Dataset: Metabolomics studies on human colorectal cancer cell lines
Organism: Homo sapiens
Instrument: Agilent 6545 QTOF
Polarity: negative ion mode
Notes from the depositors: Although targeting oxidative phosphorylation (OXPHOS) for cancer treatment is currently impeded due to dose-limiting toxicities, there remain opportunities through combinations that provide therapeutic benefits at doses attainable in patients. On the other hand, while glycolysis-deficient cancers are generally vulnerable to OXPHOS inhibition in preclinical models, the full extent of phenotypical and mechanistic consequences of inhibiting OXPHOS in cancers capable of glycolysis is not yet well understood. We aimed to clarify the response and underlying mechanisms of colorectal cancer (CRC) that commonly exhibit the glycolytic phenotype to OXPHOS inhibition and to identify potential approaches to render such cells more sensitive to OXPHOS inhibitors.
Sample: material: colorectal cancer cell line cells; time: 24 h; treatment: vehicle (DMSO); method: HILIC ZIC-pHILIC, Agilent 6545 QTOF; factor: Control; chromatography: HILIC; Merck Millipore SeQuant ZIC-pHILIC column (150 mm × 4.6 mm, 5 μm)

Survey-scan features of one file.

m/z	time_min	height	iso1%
873.647	3.47	9.1e3	-
798.642	3.47	8.1e3	-
555.271	3.47	4.1e3	-
601.511	3.47	2.5e3	-
341.229	3.47	2.4e3	-
875.670	3.48	7.8e3	70
808.557	3.48	6.8e3	-
321.172	3.48	6.3e3	-
315.137	3.48	6.2e3	-
877.617	3.48	4.0e3	-
328.254	3.48	3.4e3	-
315.157	3.48	3.4e3	-
686.512	3.48	3.3e3	-
362.261	3.48	2.5e3	-
342.267	3.48	2.3e3	-
829.688	3.48	2.2e3	-
796.557	3.49	5.5e3	-
301.216	3.49	5.0e3	-
324.152	3.49	4.6e3	-
812.658	3.49	4.1e3	-
688.488	3.49	3.8e3	-
282.271	3.49	3.7e3	-
301.236	3.49	2.8e3	-
112.999	3.49	2.5e3	-
643.485	3.49	2.4e3	-
343.246	3.49	2.2e3	-
321.215	3.50	5.8e3	-
227.201	3.50	5.6e3	-
279.232	3.50	4.8e3	-
617.470	3.50	3.7e3	-
118.016	3.50	3.1e3	-
801.656	3.50	2.7e3	-
782.644	3.51	4.5e3	-
388.154	3.51	4.0e3	-
227.219	3.51	3.2e3	-
279.252	3.51	2.7e3	-
826.674	3.52	1.1e4	-
271.226	3.52	6.0e3	-
267.179	3.52	4.9e3	-
247.460	3.52	3.5e3	-
